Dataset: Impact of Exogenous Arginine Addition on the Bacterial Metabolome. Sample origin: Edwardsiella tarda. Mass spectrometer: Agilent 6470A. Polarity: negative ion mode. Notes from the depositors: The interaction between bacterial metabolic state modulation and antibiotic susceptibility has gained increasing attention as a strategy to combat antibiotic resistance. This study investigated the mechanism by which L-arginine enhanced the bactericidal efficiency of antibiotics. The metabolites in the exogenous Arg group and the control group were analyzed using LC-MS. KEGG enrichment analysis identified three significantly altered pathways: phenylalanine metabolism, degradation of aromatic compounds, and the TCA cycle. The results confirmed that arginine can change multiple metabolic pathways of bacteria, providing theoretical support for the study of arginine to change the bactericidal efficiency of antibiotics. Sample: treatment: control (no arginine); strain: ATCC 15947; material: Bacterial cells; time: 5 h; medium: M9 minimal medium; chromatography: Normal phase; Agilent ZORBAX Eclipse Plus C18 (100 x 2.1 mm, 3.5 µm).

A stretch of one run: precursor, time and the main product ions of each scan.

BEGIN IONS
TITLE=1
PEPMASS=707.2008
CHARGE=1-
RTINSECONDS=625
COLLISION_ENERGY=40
503.239 44
435.251 28
267.233 100
218.864 18
218.842 19
167.010 10
115.920 8
112.984 38
110.984 9
78.958 15
END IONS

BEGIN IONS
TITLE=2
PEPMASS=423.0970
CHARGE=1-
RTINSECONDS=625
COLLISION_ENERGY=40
255.233 100
167.010 9
110.984 7
78.958 9
END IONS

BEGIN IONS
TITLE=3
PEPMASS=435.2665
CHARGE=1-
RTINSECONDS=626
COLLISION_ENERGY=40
267.233 100
167.010 10
110.984 8
78.958 9
END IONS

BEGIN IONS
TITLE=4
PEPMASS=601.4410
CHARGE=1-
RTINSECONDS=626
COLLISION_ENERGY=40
533.454 23
323.220 67
267.233 4
255.233 100
218.757 5
217.791 11
217.753 10
152.994 8
96.959 6
78.958 5
END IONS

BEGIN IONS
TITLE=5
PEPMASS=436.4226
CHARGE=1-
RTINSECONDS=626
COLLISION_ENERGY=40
269.239 3
268.236 100
267.233 26
167.010 8
110.984 7
78.958 9
END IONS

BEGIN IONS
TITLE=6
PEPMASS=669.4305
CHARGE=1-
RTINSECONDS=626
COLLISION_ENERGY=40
533.453 20
391.208 4
323.220 91
255.233 100
218.881 4
218.860 13
218.838 11
115.919 4
112.984 19
78.958 6
END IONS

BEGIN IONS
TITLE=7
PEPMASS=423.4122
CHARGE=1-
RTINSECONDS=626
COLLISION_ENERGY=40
256.236 4
255.233 100
167.010 10
110.984 7
78.958 9
END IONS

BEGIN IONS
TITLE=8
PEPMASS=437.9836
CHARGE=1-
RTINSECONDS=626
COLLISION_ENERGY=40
270.242 7
269.239 100
268.236 51
267.233 52
169.015 5
168.014 4
167.010 9
110.984 10
78.958 16
END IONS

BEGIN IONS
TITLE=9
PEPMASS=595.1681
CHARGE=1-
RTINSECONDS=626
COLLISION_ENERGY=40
422.241 16
391.208 15
338.154 20
323.221 49
255.232 61
217.801 34
152.995 75
112.984 100
99.924 78
78.958 54
END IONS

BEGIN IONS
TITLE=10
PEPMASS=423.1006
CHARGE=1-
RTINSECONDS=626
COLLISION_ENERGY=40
255.233 100
167.010 9
110.984 7
78.958 9
END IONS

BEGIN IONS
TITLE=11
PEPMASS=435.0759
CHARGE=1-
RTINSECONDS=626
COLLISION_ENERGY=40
268.236 4
267.233 100
167.010 9
110.984 6
78.958 8
END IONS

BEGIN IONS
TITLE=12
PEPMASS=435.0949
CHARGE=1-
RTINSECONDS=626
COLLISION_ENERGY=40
267.233 100
167.010 9
110.984 7
78.958 10
END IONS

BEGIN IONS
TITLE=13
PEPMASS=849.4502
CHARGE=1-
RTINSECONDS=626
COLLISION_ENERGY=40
713.479 7
503.239 20
435.250 40
323.219 17
267.233 100
255.233 20
221.189 7
221.166 6
167.011 12
78.958 10
END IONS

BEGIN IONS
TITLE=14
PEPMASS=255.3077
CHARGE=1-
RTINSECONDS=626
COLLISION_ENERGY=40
218.100 100
END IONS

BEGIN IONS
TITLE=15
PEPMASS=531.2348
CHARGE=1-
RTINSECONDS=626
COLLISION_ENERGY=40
464.279 9
463.247 34
418.151 6
395.219 6
267.233 100
227.200 19
218.200 55
152.995 8
110.985 6
78.958 15
END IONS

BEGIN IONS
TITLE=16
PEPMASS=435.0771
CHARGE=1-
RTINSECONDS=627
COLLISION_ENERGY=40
267.233 100
167.011 8
110.984 6
78.958 8
END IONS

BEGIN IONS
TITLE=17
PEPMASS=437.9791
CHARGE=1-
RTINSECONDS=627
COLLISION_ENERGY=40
270.243 8
269.239 100
268.236 51
267.233 56
169.015 5
168.014 4
167.011 9
110.984 10
80.962 4
78.958 16
END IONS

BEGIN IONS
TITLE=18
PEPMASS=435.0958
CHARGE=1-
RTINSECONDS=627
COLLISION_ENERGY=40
267.234 100
167.011 9
110.984 6
78.958 8
END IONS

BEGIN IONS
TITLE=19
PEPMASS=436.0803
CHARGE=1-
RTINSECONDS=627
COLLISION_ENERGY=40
268.237 46
267.233 100
185.021 4
167.011 11
110.984 7
78.958 9
END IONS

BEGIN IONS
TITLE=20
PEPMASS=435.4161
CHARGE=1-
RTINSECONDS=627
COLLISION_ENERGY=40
268.237 5
267.233 100
167.010 9
110.984 7
78.958 10
END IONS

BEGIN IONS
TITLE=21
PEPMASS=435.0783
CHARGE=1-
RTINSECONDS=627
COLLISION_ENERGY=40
268.236 3
267.233 100
167.011 8
110.984 6
78.958 7
END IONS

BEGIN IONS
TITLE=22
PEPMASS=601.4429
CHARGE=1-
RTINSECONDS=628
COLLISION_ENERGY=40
533.457 23
323.220 64
279.232 11
268.237 7
267.234 13
255.232 100
217.764 7
152.995 19
96.959 11
78.958 21
END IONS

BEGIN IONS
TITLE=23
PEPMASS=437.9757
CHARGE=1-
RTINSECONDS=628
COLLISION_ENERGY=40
270.242 7
269.239 100
268.236 50
267.233 53
169.015 4
168.014 5
167.010 9
110.984 10
78.958 17
END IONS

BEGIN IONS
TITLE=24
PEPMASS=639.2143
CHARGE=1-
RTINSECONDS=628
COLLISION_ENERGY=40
503.239 25
435.251 53
268.236 5
267.233 100
167.010 14
152.994 7
112.984 18
110.984 5
78.958 13
END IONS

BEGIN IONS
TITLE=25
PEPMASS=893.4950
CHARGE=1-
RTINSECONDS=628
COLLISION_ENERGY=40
893.490 8
435.251 67
268.235 3
267.233 100
218.779 4
185.021 3
167.011 8
110.984 8
78.958 12
END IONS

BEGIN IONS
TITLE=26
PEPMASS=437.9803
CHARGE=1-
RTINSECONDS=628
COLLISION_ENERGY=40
270.242 8
269.239 100
268.236 47
267.233 52
169.015 5
168.014 4
167.011 8
110.984 10
80.962 4
78.958 16
END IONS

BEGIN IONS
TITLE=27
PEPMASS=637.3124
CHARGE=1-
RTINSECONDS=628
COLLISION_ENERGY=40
575.311 14
561.306 6
464.275 8
421.236 21
267.232 20
218.164 23
218.137 25
152.995 100
96.968 11
78.958 75
END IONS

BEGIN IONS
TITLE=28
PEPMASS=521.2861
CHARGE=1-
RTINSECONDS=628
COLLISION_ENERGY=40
521.288 16
385.191 7
316.948 14
293.248 34
248.960 39
217.785 18
180.972 13
152.995 8
112.984 100
78.958 6
END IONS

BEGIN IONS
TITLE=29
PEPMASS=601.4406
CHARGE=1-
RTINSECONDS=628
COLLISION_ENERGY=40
533.458 15
465.284 8
323.220 65
320.671 8
268.236 11
267.234 25
255.233 100
152.995 36
96.959 20
78.958 34
END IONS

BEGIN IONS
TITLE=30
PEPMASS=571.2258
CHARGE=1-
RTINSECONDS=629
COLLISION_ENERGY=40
503.239 24
435.251 51
268.236 4
267.233 100
167.010 10
112.984 5
110.984 7
78.958 9
END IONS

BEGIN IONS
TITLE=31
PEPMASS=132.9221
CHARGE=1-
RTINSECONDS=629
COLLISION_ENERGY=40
132.922 9
117.917 6
116.919 8
115.920 100
100.932 7
END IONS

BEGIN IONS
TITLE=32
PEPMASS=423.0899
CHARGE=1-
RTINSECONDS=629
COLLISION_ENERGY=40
255.233 100
167.010 9
110.984 6
78.958 10
END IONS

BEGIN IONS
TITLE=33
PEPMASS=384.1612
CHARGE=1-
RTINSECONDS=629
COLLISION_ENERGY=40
384.161 6
358.182 17
255.233 12
248.960 13
180.971 14
116.927 26
115.920 18
112.984 100
99.924 34
END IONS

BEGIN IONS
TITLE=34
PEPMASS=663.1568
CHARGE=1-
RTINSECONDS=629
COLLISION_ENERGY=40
391.208 20
323.935 10
323.220 32
255.232 32
248.959 24
219.236 37
219.208 31
152.994 14
112.984 100
78.958 14
END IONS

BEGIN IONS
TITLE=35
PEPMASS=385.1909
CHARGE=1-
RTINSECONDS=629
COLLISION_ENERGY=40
385.192 10
248.960 13
180.972 15
112.984 100
END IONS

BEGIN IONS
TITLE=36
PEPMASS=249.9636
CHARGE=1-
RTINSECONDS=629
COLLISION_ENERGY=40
218.186 68
218.159 50
113.988 100
112.984 90
79.956 27
END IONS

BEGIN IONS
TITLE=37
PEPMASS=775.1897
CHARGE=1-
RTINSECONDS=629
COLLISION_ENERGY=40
503.238 44
435.251 22
267.233 100
233.903 5
186.078 6
167.011 14
112.984 63
110.984 8
78.958 18
74.956 5
END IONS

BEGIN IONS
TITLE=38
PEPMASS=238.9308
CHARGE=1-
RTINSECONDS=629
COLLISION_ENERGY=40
224.028 3
223.028 100
223.003 5
218.079 28
149.009 4
112.985 4
102.956 43
91.021 9
74.989 9
END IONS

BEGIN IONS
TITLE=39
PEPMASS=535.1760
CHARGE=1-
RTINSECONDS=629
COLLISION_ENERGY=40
535.178 100
267.233 20
255.234 20
227.200 20
218.750 36
218.089 26
218.050 42
193.908 31
152.995 51
78.958 97
END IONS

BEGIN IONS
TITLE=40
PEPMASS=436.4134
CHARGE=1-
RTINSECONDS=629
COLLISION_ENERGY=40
269.240 3
268.236 100
267.233 26
167.010 8
110.984 7
78.958 9
END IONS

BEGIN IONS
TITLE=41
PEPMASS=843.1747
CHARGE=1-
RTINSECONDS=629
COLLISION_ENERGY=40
639.215 12
503.239 47
435.251 15
267.233 100
248.960 23
180.972 11
167.010 10
152.994 8
112.984 72
78.958 11
END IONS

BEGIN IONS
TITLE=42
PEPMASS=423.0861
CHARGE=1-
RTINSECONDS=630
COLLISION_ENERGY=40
255.233 100
167.010 10
110.984 6
78.958 9
END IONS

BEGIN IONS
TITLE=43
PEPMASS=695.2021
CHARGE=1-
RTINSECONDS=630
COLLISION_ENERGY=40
491.237 35
423.254 21
255.232 100
227.201 11
167.011 15
112.984 31
110.984 7
78.958 18
END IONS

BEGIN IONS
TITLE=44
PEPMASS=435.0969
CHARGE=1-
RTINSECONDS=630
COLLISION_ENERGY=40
267.233 100
167.010 8
110.984 8
78.958 10
END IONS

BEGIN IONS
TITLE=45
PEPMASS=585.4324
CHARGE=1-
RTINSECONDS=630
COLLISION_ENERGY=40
585.431 100
529.366 7
517.254 9
449.267 21
282.254 3
281.248 50
205.159 21
152.994 7
78.958 4
65.047 4
END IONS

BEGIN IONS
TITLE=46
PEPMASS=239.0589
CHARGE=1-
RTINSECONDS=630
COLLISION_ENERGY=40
224.028 4
223.028 100
223.002 4
218.253 8
218.225 13
199.001 3
149.008 4
102.955 36
91.021 7
74.990 8
END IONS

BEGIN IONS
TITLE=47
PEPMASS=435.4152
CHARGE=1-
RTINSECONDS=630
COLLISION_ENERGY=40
268.236 6
267.233 100
167.010 8
110.984 7
78.958 9
END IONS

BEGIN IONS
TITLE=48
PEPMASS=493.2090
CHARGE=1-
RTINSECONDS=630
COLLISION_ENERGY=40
493.208 30
435.251 32
425.256 26
296.267 34
295.265 11
268.236 19
267.233 100
257.238 15
255.233 13
78.958 20
END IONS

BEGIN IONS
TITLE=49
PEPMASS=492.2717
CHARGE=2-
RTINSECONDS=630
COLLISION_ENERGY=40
424.254 81
295.264 98
267.233 51
256.236 100
255.233 33
227.202 13
217.709 14
167.011 11
152.995 12
78.958 20
END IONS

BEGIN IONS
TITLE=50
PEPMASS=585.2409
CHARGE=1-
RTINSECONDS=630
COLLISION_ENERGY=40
529.370 9
517.252 17
449.268 52
281.248 100
219.155 35
205.159 32
152.994 9
112.984 6
78.957 16
65.048 6
END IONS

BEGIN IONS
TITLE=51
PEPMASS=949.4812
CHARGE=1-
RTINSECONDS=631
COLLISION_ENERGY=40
881.499 12
503.241 13
435.252 43
423.251 45
267.233 100
255.233 87
167.011 23
152.994 12
110.984 9
78.958 24
END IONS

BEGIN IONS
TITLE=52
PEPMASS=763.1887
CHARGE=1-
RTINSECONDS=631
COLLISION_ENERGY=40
654.253 10
491.240 47
460.514 11
423.251 21
255.233 100
224.870 16
167.011 17
152.996 12
112.984 42
78.958 13
END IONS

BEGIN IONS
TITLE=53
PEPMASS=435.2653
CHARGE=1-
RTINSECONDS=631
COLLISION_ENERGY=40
268.236 5
267.234 100
167.010 8
110.984 7
78.958 9
END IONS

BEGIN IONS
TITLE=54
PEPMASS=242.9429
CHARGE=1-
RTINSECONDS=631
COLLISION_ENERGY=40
223.000 5
218.892 3
218.862 8
218.841 9
218.818 4
174.955 100
160.975 3
146.960 78
118.965 15
116.994 3
END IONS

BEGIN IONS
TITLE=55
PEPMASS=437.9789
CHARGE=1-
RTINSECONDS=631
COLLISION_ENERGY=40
270.242 7
269.239 100
268.236 45
267.233 53
218.211 5
169.015 4
168.013 4
167.010 9
110.984 9
78.958 15
END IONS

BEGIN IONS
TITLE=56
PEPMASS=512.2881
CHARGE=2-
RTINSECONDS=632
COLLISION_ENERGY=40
757.348 15
603.344 6
512.288 30
387.171 3
268.235 7
267.233 100
152.995 32
78.958 14
END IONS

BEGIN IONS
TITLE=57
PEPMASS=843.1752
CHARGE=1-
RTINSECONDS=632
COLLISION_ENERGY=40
503.242 43
435.254 23
267.233 100
248.959 16
217.846 41
217.818 57
180.972 14
167.011 15
112.984 81
78.958 20
END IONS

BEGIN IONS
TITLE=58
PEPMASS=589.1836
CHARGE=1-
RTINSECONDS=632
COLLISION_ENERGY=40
316.947 26
281.247 10
248.960 45
217.818 8
180.972 16
152.995 13
130.943 19
115.919 25
112.984 100
78.958 9
END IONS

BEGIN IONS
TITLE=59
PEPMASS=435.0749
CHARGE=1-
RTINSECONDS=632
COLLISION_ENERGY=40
268.236 3
267.233 100
167.010 7
110.984 6
78.958 7
END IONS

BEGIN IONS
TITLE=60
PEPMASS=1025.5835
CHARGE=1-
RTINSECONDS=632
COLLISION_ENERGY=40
1025.589 28
560.299 29
421.234 3
267.233 57
218.870 5
218.848 7
218.829 3
152.995 100
96.968 6
78.958 74
END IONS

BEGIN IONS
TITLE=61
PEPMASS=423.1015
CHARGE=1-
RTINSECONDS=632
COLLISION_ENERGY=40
256.236 3
255.233 100
167.010 9
110.984 7
78.958 9
END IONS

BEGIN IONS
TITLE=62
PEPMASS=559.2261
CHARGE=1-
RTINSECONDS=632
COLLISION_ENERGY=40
491.238 31
423.251 64
267.233 9
255.233 100
217.955 9
167.011 14
152.994 11
112.984 6
110.984 8
78.958 19
END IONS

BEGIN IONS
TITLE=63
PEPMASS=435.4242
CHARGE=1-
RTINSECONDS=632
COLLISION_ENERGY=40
268.236 6
267.233 100
167.011 8
110.984 6
78.958 8
END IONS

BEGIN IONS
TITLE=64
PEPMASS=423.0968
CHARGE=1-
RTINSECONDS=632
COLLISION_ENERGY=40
255.233 100
167.010 10
110.984 7
78.958 8
END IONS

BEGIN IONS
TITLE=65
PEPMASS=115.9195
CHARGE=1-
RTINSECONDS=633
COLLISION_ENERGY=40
115.920 100
100.925 2
99.925 29
END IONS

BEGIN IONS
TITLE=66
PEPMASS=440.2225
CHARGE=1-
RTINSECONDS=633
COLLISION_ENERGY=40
440.223 95
340.239 4
320.122 4
283.263 8
219.040 29
155.951 40
116.927 11
115.920 13
99.925 100
END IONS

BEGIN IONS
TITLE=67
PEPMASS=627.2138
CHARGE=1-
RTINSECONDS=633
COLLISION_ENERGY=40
491.237 28
423.251 50
255.232 100
219.154 7
219.127 15
167.011 15
152.995 6
112.984 17
110.984 9
78.958 14
END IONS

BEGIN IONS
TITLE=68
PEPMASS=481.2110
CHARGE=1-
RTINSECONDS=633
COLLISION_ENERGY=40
423.250 36
365.841 8
255.233 100
253.217 92
174.874 6
167.011 8
152.995 26
110.984 11
78.958 23
END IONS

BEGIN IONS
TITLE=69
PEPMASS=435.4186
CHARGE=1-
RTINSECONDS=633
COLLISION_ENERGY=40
268.236 5
267.233 100
167.010 8
110.984 7
78.958 8
END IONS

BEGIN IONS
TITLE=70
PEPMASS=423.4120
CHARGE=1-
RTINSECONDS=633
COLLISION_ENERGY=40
256.236 5
255.233 100
167.010 10
110.984 8
78.958 10
END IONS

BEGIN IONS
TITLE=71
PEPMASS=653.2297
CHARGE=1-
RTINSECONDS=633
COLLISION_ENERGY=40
609.331 17
517.251 26
449.268 42
385.082 14
281.248 90
267.233 71
218.769 36
152.995 70
112.984 18
78.958 100
END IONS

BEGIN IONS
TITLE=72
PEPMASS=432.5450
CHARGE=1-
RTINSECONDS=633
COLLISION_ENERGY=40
375.261 5
267.234 9
265.217 8
218.780 9
179.903 5
152.994 5
111.073 5
110.984 100
95.100 4
78.958 54
END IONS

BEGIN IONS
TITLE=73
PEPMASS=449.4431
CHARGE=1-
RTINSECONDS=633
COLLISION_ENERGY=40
282.252 6
281.249 100
78.958 3
END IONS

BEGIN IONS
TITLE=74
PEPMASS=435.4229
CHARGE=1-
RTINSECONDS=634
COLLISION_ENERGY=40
268.236 7
267.233 100
167.010 8
110.984 7
78.958 9
END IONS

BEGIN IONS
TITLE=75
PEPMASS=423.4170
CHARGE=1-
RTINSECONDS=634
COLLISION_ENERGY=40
256.236 6
255.233 100
167.010 10
110.984 7
78.958 9
END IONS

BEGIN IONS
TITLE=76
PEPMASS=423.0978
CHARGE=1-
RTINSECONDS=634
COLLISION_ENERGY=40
255.233 100
167.010 10
110.984 7
78.958 9
END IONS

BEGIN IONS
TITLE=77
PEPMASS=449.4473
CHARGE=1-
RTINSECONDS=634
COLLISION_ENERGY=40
282.252 7
281.249 100
185.021 3
END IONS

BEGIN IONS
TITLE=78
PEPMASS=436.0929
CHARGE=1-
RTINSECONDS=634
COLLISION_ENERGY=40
268.236 53
267.233 100
185.021 3
167.010 10
110.984 9
78.958 13
END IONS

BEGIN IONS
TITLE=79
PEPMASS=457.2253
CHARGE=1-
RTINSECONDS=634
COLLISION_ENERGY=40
457.228 35
190.115 6
172.954 60
167.010 18
116.927 84
115.919 100
100.932 20
99.925 29
78.958 12
71.013 11
END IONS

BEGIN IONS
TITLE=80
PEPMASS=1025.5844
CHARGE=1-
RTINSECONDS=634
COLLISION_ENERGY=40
1025.588 33
603.347 3
561.305 3
560.299 33
268.237 3
267.233 61
219.255 9
152.995 100
96.968 6
78.958 72
END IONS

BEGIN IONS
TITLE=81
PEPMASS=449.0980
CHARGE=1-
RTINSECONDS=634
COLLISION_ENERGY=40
281.249 100
END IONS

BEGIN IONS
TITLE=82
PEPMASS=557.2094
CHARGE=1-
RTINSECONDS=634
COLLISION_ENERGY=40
489.223 16
421.239 58
268.237 18
267.233 27
253.218 100
152.995 54
148.956 19
110.975 22
96.959 29
78.958 52
END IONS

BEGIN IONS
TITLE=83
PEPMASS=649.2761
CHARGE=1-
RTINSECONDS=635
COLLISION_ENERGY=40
649.281 28
421.237 11
267.232 12
171.005 34
167.010 17
152.994 74
112.984 13
104.953 13
96.969 9
78.958 100
END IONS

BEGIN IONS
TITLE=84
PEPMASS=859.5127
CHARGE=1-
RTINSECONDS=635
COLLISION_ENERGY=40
690.180 15
435.251 73
423.252 56
304.745 17
267.233 100
258.876 14
255.234 58
152.995 18
143.894 15
78.958 45
END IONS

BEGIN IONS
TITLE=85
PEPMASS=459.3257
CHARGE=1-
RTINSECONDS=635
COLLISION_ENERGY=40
459.326 100
426.469 5
323.222 4
255.231 8
224.885 5
224.863 7
219.983 4
115.920 5
114.956 4
112.984 7
END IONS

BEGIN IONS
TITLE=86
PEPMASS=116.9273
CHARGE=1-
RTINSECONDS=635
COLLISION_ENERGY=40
116.928 100
100.925 5
99.925 18
END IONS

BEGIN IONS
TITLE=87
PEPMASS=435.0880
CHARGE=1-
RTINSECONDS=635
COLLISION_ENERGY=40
267.233 100
167.010 7
110.984 5
78.958 6
END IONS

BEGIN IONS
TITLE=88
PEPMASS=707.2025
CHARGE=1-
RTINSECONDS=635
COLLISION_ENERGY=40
503.239 38
435.252 30
335.221 4
267.233 100
218.763 8
180.973 4
167.010 12
112.984 37
110.984 7
78.958 12
END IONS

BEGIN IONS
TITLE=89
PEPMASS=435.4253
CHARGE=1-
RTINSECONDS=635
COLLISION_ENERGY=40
268.236 7
267.233 100
167.010 8
110.984 6
78.958 9
END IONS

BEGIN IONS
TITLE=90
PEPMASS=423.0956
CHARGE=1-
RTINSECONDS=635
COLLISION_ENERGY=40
255.233 100
167.010 9
110.984 8
78.958 10
END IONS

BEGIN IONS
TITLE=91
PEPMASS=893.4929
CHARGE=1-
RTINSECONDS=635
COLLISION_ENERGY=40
893.496 9
435.251 62
281.249 3
268.237 3
267.233 100
167.011 9
110.984 8
78.958 12
END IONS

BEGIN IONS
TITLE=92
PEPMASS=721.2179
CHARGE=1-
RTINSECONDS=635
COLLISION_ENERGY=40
517.255 34
449.265 32
408.897 8
281.248 100
224.864 12
167.010 5
142.095 6
130.944 6
112.984 45
78.958 13
END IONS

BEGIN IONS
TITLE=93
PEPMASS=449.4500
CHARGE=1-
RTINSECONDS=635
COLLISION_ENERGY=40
282.251 6
281.249 100
185.021 3
END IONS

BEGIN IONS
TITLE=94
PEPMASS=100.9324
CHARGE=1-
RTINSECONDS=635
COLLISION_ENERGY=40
100.932 100
86.000 2
83.929 1
50.002 1
END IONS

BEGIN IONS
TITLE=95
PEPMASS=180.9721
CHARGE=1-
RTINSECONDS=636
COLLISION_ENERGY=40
112.984 100
END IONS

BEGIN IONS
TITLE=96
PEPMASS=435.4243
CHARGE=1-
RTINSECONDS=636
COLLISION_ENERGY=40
268.236 5
267.233 100
167.010 7
110.984 7
78.958 9
END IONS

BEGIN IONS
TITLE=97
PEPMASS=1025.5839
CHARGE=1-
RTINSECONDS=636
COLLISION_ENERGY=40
1025.586 33
560.299 35
421.239 4
267.233 56
152.995 100
96.968 7
78.958 69
END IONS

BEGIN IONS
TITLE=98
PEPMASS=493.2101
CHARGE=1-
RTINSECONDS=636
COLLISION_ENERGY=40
493.212 31
435.252 27
425.257 32
296.267 30
268.236 19
267.233 100
257.238 17
255.232 19
227.202 17
78.958 29
END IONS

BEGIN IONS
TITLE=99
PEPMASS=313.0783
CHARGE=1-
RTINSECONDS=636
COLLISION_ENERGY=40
272.998 5
267.232 7
220.136 9
220.101 7
218.759 13
152.995 6
93.000 10
91.021 100
78.958 5
74.990 30
END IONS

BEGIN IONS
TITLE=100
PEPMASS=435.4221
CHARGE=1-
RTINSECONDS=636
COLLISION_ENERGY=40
268.236 8
267.233 100
167.010 7
110.984 6
78.958 7
END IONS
